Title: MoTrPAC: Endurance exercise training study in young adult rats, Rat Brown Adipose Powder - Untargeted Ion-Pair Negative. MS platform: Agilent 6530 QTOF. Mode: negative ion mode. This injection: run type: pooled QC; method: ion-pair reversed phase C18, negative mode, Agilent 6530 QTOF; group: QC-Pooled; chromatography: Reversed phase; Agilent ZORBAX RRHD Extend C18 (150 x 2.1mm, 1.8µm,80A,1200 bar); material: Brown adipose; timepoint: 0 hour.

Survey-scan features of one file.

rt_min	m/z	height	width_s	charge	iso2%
14.25	572.288	5.9e3	28	-	-
14.25	1186.992	3.5e3	12	-	-
14.25	280.147	3.4e3	29	-	-
14.25	1096.997	3.4e3	28	1	88
14.25	1104.991	3.4e3	27	-	-
14.25	1124.995	3.4e3	26	-	-
14.25	1160.999	3.3e3	32	-	-
14.25	1146.011	3.3e3	36	-	-
14.25	1110.999	3.1e3	26	-	-
14.25	1134.996	3.1e3	22	-	-
14.25	1158.999	3.0e3	30	-	-
14.25	1036.993	2.7e3	29	-	-
14.25	1078.022	2.2e3	15	-	-
14.25	958.986	2.2e3	22	-	-
14.25	542.291	2.0e3	15	-	-
14.27	1037.987	5.2e3	30	-	-
14.27	1156.997	3.8e3	24	-	-
14.27	1100.991	3.4e3	12	-	-
14.27	1080.983	3.3e3	14	-	-
14.27	1195.001	3.3e3	32	1	101
14.27	1146.996	3.3e3	21	1	101
14.27	1189.002	3.3e3	30	-	-
14.27	1074.008	3.1e3	34	-	-
14.27	1068.007	3.0e3	33	-	-
14.27	1074.995	3.0e3	25	-	-
14.27	1108.995	3.0e3	30	-	-
14.27	1082.995	2.9e3	30	-	-
14.27	998.003	2.8e3	34	1	-
14.27	1012.986	2.8e3	14	-	-
14.27	1042.993	2.7e3	28	-	-
14.27	1016.001	2.7e3	26	-	-
14.27	1032.993	2.7e3	27	-	-
14.27	1011.998	2.7e3	33	-	-
14.27	960.989	2.6e3	28	1	77
14.27	498.276	2.5e3	32	-	-
14.27	965.993	2.4e3	18	-	-
14.27	1022.994	2.4e3	30	-	-
14.27	1024.993	2.4e3	35	-	-
14.27	990.991	2.4e3	25	-	-
14.28	996.694	9.9e3	16	-	-
14.28	231.934	4.9e3	31	-	-
14.28	494.264	4.9e3	14	-	-
14.28	295.215	4.9e3	5	-	-
14.28	992.255	3.8e3	7	1	-
14.28	1122.009	3.3e3	43	-	-
14.28	1022.004	3.3e3	36	-	-
14.28	1102.996	3.3e3	29	-	-
14.28	1177.002	3.1e3	28	-	-
14.28	1168.997	3.1e3	14	-	-
14.28	1094.008	3.0e3	25	-	-
14.28	1066.989	3.0e3	26	-	-
14.28	1174.007	3.0e3	27	-	-
14.28	1086.992	2.9e3	28	1	-
14.28	1119.000	2.9e3	29	-	-
14.28	1073.006	2.8e3	24	-	-
14.28	1004.991	2.8e3	21	-	-
14.28	1084.991	2.8e3	12	-	-
14.28	1053.003	2.8e3	27	1	-
14.28	1050.997	2.6e3	27	-	-
14.28	1006.990	2.5e3	27	-	-
14.28	918.986	2.4e3	23	1	-
14.28	972.999	2.3e3	17	-	-
14.28	988.008	2.3e3	22	-	-
14.28	352.231	2.2e3	31	-	-
14.28	926.982	2.1e3	13	-	-
14.28	968.016	2.1e3	18	-	-
14.30	434.268	6.4e3	6	1	-
14.30	332.175	4.5e3	6	-	-
14.30	1183.001	3.5e3	30	-	-
14.30	1026.004	3.4e3	23	-	-
14.30	1120.009	3.4e3	38	-	-
14.30	1076.996	3.3e3	32	-	-
14.30	1155.000	3.3e3	21	-	-
14.30	1106.993	3.3e3	31	-	-
14.30	1165.001	3.2e3	18	-	-
14.30	1094.990	2.8e3	18	-	-
14.30	986.010	2.8e3	16	-	-
14.30	1064.994	2.7e3	30	-	-
14.30	1114.008	2.7e3	33	-	-
14.30	994.989	2.6e3	29	-	-
14.30	573.291	2.5e3	18	-	-
14.30	992.007	2.5e3	8	-	-
14.30	992.990	2.4e3	32	-	-
14.30	984.984	2.2e3	36	-	-
14.30	927.995	2.1e3	32	-	-
14.32	1152.010	3.5e3	37	-	-
14.32	1167.006	3.4e3	36	-	-
14.32	1101.004	3.4e3	29	-	-
14.32	1124.005	3.2e3	39	-	-
14.32	1096.009	3.2e3	39	-	-
14.32	1158.011	3.2e3	32	-	-
14.32	1078.996	3.0e3	30	-	-
14.32	1060.004	3.0e3	35	-	-
14.32	1100.006	2.9e3	32	-	-
14.32	955.991	2.6e3	21	-	-
14.32	954.002	2.6e3	30	-	-
14.32	960.001	2.5e3	26	-	-
14.32	986.990	2.2e3	25	-	-
14.32	929.995	2.1e3	20	-	-
14.32	936.987	2.1e3	29	-	-
14.32	938.991	2.0e3	21	-	-
14.33	266.201	5.0e3	4	-	-
14.33	1130.009	3.4e3	33	-	-
14.33	1160.013	3.4e3	35	-	-
14.33	1112.011	3.3e3	38	-	-
14.33	1140.010	3.2e3	26	-	-
14.33	1137.004	3.1e3	33	1	-
14.33	993.999	3.1e3	27	-	-
14.33	1088.993	3.1e3	20	1	-
14.33	1068.997	3.1e3	30	1	109
14.33	1050.005	2.9e3	33	-	-
14.33	1132.010	2.9e3	35	-	-
14.33	1072.993	2.8e3	31	-	-
14.33	1062.989	2.7e3	21	-	-
14.33	1040.992	2.7e3	29	-	-
14.33	942.982	2.7e3	19	-	-
14.33	1018.988	2.5e3	25	-	-
14.33	329.194	2.5e3	5	-	-
14.33	1016.994	2.4e3	30	-	-
14.33	956.001	2.4e3	37	-	-
14.33	996.988	2.4e3	26	-	-
14.33	910.969	2.2e3	34	-	-
14.33	586.306	2.2e3	15	-	-
14.33	971.006	2.1e3	22	-	-
14.35	979.981	8.7e3	35	-	-
14.35	376.201	5.8e3	5	1	-
14.35	972.232	4.6e3	8	1	-
14.35	560.258	3.6e3	9	-	-
14.35	1173.001	3.4e3	27	-	-
14.35	1170.019	3.3e3	29	-	-
14.35	1066.007	3.1e3	37	-	-
14.35	1034.002	3.0e3	33	-	-
14.35	1076.009	2.8e3	16	-	-
14.35	975.999	2.7e3	38	-	-
14.35	972.001	2.5e3	37	-	-
14.35	957.993	2.2e3	18	-	-
14.35	949.994	2.1e3	24	-	-
14.37	744.925	3.8e3	5	-	-
14.37	1150.012	3.7e3	33	-	-
14.37	1134.010	3.3e3	40	-	-
14.37	1104.009	3.3e3	39	-	-
14.37	1162.012	3.3e3	25	-	-
14.37	1176.011	3.2e3	34	-	-
14.37	1048.005	3.1e3	30	-	-
14.37	1118.005	3.1e3	33	-	-
14.37	1102.010	3.1e3	37	-	-
14.37	1184.012	2.9e3	38	1	96
14.37	1106.011	2.9e3	36	-	-
14.37	1178.013	2.7e3	36	-	-
14.37	945.995	2.3e3	27	1	-
14.37	966.992	2.1e3	16	-	-
14.38	435.085	7.1e3	5	-	-
14.38	538.276	5.8e3	9	-	-
14.38	690.008	5.7e3	3	-	-
14.38	605.032	5.2e3	5	-	-
14.38	307.147	4.2e3	4	-	-
14.38	859.961	3.4e3	4	-	-
14.38	1166.010	3.3e3	22	-	-
14.38	1110.008	3.2e3	33	-	-
14.38	328.185	3.1e3	31	-	-
14.38	1024.005	3.1e3	30	-	-
14.38	1044.004	3.1e3	43	-	-
14.38	1168.012	3.1e3	37	-	-
14.38	1042.003	3.1e3	34	-	-
14.38	1050.986	2.7e3	21	-	-
14.38	977.998	2.7e3	18	-	-
14.38	1001.998	2.5e3	33	-	-
14.38	937.991	2.4e3	19	-	-
14.38	985.999	2.3e3	21	-	-
14.38	1000.994	2.2e3	27	-	-
14.38	940.004	2.2e3	37	-	-
14.38	970.989	2.0e3	17	-	-
14.40	389.293	5.4e3	31	-	-
14.40	520.059	5.3e3	4	-	-
14.40	309.141	4.5e3	14	-	-
14.40	774.982	4.4e3	5	-	-
14.40	1061.989	3.5e3	18	-	-
14.40	1142.008	3.5e3	26	-	-
14.40	1156.017	3.3e3	39	-	-
14.40	1154.006	3.2e3	20	-	-
14.40	1046.003	3.1e3	37	-	-
14.40	1058.005	3.1e3	36	1	-
14.40	1172.011	3.0e3	35	-	-
14.40	1056.002	3.0e3	31	-	-
14.40	1082.006	3.0e3	38	-	-
14.40	1023.993	3.0e3	17	-	-
14.40	1116.008	3.0e3	34	-	-
14.40	1078.003	2.9e3	35	-	-
14.40	1036.010	2.8e3	38	-	-
14.40	1028.001	2.7e3	27	-	-
14.40	1020.004	2.7e3	11	-	-
14.40	991.991	2.6e3	35	-	-
14.40	1080.994	2.4e3	19	-	-
14.40	951.995	2.4e3	33	-	-
14.40	973.998	2.4e3	30	1	-
14.40	1020.993	2.3e3	30	-	-
14.40	943.994	2.2e3	29	-	-
14.40	956.988	2.2e3	24	-	-
14.40	967.996	2.1e3	38	-	-
14.41	468.093	4.5e3	8	-	-
14.41	1080.012	3.6e3	36	-	-
14.41	1144.009	3.6e3	34	-	-
14.41	440.142	3.4e3	5	-	-
14.41	1092.004	3.2e3	23	-	-
14.41	1154.013	3.1e3	23	-	-
14.41	1128.010	3.1e3	38	-	-
14.41	397.124	2.8e3	4	-	-
14.41	300.144	2.8e3	9	-	-
14.41	1032.007	2.7e3	37	-	-
14.41	1018.272	2.7e3	7	-	-
14.41	981.993	2.7e3	27	-	-
14.41	963.997	2.4e3	32	-	-
14.41	1094.997	2.3e3	12	-	-
14.43	503.297	7.7e3	5	-	-
14.43	1126.007	3.3e3	31	-	-
14.43	1192.014	3.2e3	35	-	-
14.43	1008.003	3.0e3	32	-	-
14.43	1188.013	2.9e3	38	-	-
14.43	970.217	2.8e3	7	1	-
14.43	1000.000	2.5e3	25	-	-
14.43	566.288	2.5e3	4	-	-
14.43	556.258	2.1e3	12	-	-
14.43	901.991	2.1e3	26	-	-
14.45	976.940	7.7e3	10	-	-
14.45	948.238	7.3e3	6	1	-
14.45	520.267	6.1e3	5	-	-
14.45	1146.885	5.0e3	10	-	-
14.45	1182.014	3.8e3	38	-	-
14.45	379.142	3.7e3	9	-	-
14.45	1030.000	3.1e3	23	-	-
14.45	1194.012	3.1e3	31	-	-
14.45	1040.001	2.9e3	22	-	-
14.45	1018.002	2.6e3	34	-	-
14.45	648.311	2.6e3	5	-	-
14.45	969.997	2.6e3	30	-	-
14.45	1071.000	2.3e3	15	-	-
14.46	891.965	9.1e3	10	1	-
14.46	503.362	7.6e3	5	1	-
14.46	617.272	7.0e3	6	1	24
14.46	957.168	6.8e3	7	1	17
14.46	872.193	6.7e3	7	1	-
14.46	702.246	6.3e3	7	1	-
14.46	787.220	6.3e3	8	1	21
14.46	1042.142	5.6e3	7	1	26
14.46	595.290	5.1e3	7	-	-
14.46	1127.111	4.2e3	8	-	-
14.46	544.258	3.7e3	31	-	-
14.46	1086.012	3.5e3	38	-	-
14.46	1108.008	3.2e3	31	-	-
14.46	1190.015	3.1e3	39	-	-
14.46	1164.013	3.1e3	31	-	-
14.46	1136.011	2.9e3	31	-	-
14.46	893.981	2.8e3	9	1	-
14.46	977.985	2.4e3	12	-	-
14.46	913.995	2.2e3	36	1	-
14.48	1061.913	5.8e3	9	-	-
14.48	983.969	4.9e3	36	-	-
14.48	1052.005	3.2e3	32	-	-
14.48	1180.012	3.1e3	33	-	-
14.48	990.002	2.8e3	34	-	-
14.48	981.987	2.5e3	12	-	-
14.48	1105.005	2.2e3	12	-	-
14.50	472.321	4.0e3	5	-	-
14.50	1084.006	3.0e3	38	1	-
14.50	1006.001	2.7e3	37	-	-
14.50	556.270	2.2e3	7	-	-
14.50	966.003	2.1e3	21	-	-
14.51	402.217	7.8e3	5	-	-
14.51	794.924	5.3e3	4	-	-
14.51	496.297	3.8e3	6	1	-
14.51	570.308	2.4e3	28	-	-
14.51	987.987	2.2e3	8	-	-
14.51	390.297	2.2e3	20	-	-
14.51	512.289	2.1e3	18	-	-
14.53	809.573	5.5e3	19	-	-
14.53	947.994	2.0e3	20	-	-
14.55	564.295	7.1e3	6	-	-
14.55	1044.295	6.9e3	6	1	27
14.55	388.231	6.7e3	5	-	-
14.55	291.186	3.2e3	5	-	-
14.55	1066.276	2.9e3	5	-	-
14.56	581.313	4.1e3	6	-	-
14.56	1063.999	2.8e3	30	-	-
14.56	1025.995	2.4e3	10	-	-
14.56	498.325	2.1e3	11	-	-
14.56	1092.008	2.1e3	10	-	-
14.58	974.256	5.0e3	7	1	-
14.58	494.311	3.7e3	28	-	-
14.58	1014.003	2.9e3	36	-	-
14.58	283.251	2.3e3	20	-	-
14.58	685.252	2.2e3	4	-	-
14.58	996.237	2.2e3	6	-	-
14.60	683.236	9.9e3	4	-	-
14.60	768.211	6.9e3	5	-	-
14.60	529.315	6.4e3	6	1	-
14.60	990.966	5.4e3	9	-	-
14.60	1075.954	4.4e3	7	-	-
14.60	853.185	4.1e3	6	-	-
14.60	494.278	4.0e3	18	-	-
14.60	1160.913	3.1e3	11	-	-
14.60	592.310	2.2e3	4	-	-
14.61	822.016	2.8e3	8	-	-
14.61	384.211	2.7e3	5	-	-
14.61	399.310	2.3e3	5	-	-
14.63	745.449	8.7e3	5	1	-
14.63	505.332	6.9e3	6	-	-
14.63	844.928	4.0e3	5	-	-
14.63	754.502	3.9e3	6	-	-
14.63	937.379	2.9e3	4	-	-
14.63	1162.019	2.5e3	13	-	-
14.65	900.239	1.0e4	6	-	-
14.65	985.214	8.3e3	6	1	24
14.65	905.988	8.2e3	9	1	19
14.65	731.290	6.2e3	6	1	-
14.65	398.138	5.4e3	9	-	-
14.65	489.350	4.0e3	16	-	-
14.65	825.539	3.3e3	6	-	-
14.65	817.264	2.7e3	6	-	-
14.65	551.309	2.7e3	8	-	-
14.65	981.002	2.6e3	5	1	-
14.65	570.318	2.5e3	5	-	-
14.65	1149.413	2.3e3	5	-	-
14.65	1156.166	2.1e3	6	-	-
14.66	620.280	6.7e3	4	-	-
14.66	557.415	6.6e3	5	-	-
14.66	1070.191	5.5e3	5	1	-
14.66	611.363	4.2e3	10	1	-
14.66	983.982	4.1e3	5	-	-
14.66	374.156	3.3e3	6	-	-
14.66	280.155	3.0e3	5	-	-
14.66	752.482	2.6e3	5	1	-
14.66	231.939	2.5e3	6	-	-
14.66	902.239	2.3e3	6	-	-
14.66	1196.024	2.0e3	7	-	-
14.68	323.162	5.6e3	5	-	-
14.68	132.920	4.2e3	47	-	-
14.68	402.290	2.1e3	5	-	-
14.68	1052.011	2.0e3	6	1	-
14.73	526.314	5.9e3	5	-	-
14.73	643.289	5.8e3	4	-	-
14.73	555.345	4.3e3	3	1	-
14.73	1160.948	2.8e3	4	-	-
14.73	1182.035	2.1e3	10	-	-
14.75	474.344	5.9e3	7	-	-
14.75	562.296	5.3e3	7	-	-
14.75	579.306	5.0e3	6	-	-
14.75	931.465	4.7e3	4	-	-
14.75	401.899	4.6e3	8	-	-
14.75	474.263	4.5e3	4	-	-
14.75	1038.424	3.6e3	4	-	-
14.75	568.354	3.4e3	8	-	-
14.75	561.358	3.0e3	16	-	-
14.75	271.227	2.8e3	7	-	-
14.75	477.319	2.6e3	7	-	-
14.75	528.473	2.3e3	4	-	-
14.75	382.131	2.2e3	10	-	-
14.76	567.352	5.5e3	6	-	-
14.76	571.854	5.1e3	8	-	-
14.76	953.445	5.1e3	4	1	-
14.76	441.253	5.1e3	4	-	-
14.76	486.875	5.0e3	14	-	-
14.76	656.832	4.5e3	8	-	-
14.76	826.786	3.2e3	8	-	-
14.76	253.217	3.0e3	6	-	-
14.76	494.332	2.8e3	9	1	-
14.76	911.764	2.4e3	8	-	-
14.76	996.742	2.2e3	4	-	-
14.76	702.295	2.1e3	4	-	-
14.78	680.267	9.6e3	6	-	-
14.78	741.808	4.0e3	8	-	-
14.78	570.330	2.6e3	11	-	-
14.78	495.300	2.1e3	31	-	-
14.80	470.269	4.3e3	5	-	-
14.83	662.331	3.2e3	6	-	-
14.85	605.245	5.3e3	4	-	-
14.85	496.217	5.0e3	3	-	-
14.85	641.170	3.6e3	4	-	-
14.85	637.361	2.9e3	15	-	-
14.85	307.194	2.9e3	4	-	-
14.85	659.343	2.8e3	15	-	-
14.86	557.385	1.0e4	6	1	-
14.86	673.357	6.7e3	9	-	-
14.86	843.312	4.8e3	9	1	26
14.86	556.193	4.7e3	4	-	-
14.86	225.186	4.7e3	7	-	-
14.86	734.410	3.9e3	4	-	-
14.86	645.309	3.5e3	12	-	-
14.86	979.491	3.5e3	7	1	-
14.86	818.500	3.1e3	4	1	-
14.86	414.264	3.1e3	4	-	-
14.86	295.227	2.7e3	4	-	-
14.86	468.240	2.7e3	3	-	-
14.86	669.298	2.4e3	4	-	-
14.86	776.452	2.3e3	4	-	-
14.86	726.147	2.3e3	4	-	-
14.88	592.251	9.5e3	3	-	-
14.88	453.261	9.5e3	6	-	-
14.88	651.376	9.1e3	9	1	-
14.88	844.518	7.4e3	6	1	-
14.88	407.188	7.4e3	9	1	-
